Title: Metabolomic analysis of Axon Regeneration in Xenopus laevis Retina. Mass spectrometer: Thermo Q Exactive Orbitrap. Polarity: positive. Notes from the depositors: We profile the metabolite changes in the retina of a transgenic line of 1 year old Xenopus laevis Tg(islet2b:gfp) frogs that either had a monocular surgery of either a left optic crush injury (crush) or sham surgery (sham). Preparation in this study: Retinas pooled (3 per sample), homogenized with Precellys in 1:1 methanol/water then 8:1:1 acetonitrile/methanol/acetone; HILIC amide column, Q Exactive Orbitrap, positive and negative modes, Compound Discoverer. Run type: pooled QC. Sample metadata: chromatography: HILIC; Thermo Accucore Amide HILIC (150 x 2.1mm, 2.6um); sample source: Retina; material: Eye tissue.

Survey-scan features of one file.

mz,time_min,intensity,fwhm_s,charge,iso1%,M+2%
205.079,1.02,4.4e7,4,-,-,-
133.076,1.02,1.0e7,3,1,8,-
198.098,1.02,3.0e6,3,-,-,-
301.075,1.02,2.5e6,4,-,-,-
179.064,1.02,2.2e6,4,-,-,-
207.075,1.02,1.9e6,4,-,-,-
105.043,1.16,3.1e6,5,-,-,-
133.076,1.25,4.0e6,8,-,-,-
74.097,1.25,3.5e6,10,-,-,-
284.331,1.27,2.4e8,4,1,20,2
205.080,1.27,1.1e8,4,1,12,4
279.094,1.27,7.0e7,4,1,19,1
256.300,1.27,2.5e7,4,1,17,-
304.300,1.27,2.4e7,4,1,22,2
332.331,1.27,2.3e7,4,1,23,3
263.089,1.27,1.8e7,4,1,18,4
198.098,1.27,1.8e7,4,1,5,-
105.043,1.27,1.8e7,4,1,4,-
104.108,1.27,1.8e7,4,1,5,-
298.311,1.27,1.5e7,4,1,20,-
301.076,1.27,1.4e7,4,1,17,-
261.131,1.27,1.3e7,4,1,10,-
113.108,1.27,8.2e6,4,-,-,-
300.326,1.27,8.0e6,4,1,16,-
273.168,1.27,7.9e6,4,1,12,-
305.157,1.27,7.4e6,4,1,12,-
353.146,1.27,7.2e6,4,1,26,-
277.114,1.27,7.0e6,4,1,17,-
144.982,1.27,6.9e6,4,-,-,-
179.064,1.27,5.8e6,4,-,-,-
251.186,1.27,4.9e6,4,-,-,-
180.059,1.27,4.8e6,4,-,-,-
195.123,1.27,4.7e6,4,-,-,-
318.292,1.27,4.5e6,4,1,17,28
125.108,1.27,4.3e6,4,-,-,-
398.242,1.27,4.2e6,4,1,16,-
233.202,1.27,4.2e6,4,1,13,-
134.080,1.27,4.2e6,4,-,-,-
256.176,1.27,3.9e6,4,1,9,-
282.316,1.27,3.9e6,4,1,19,7
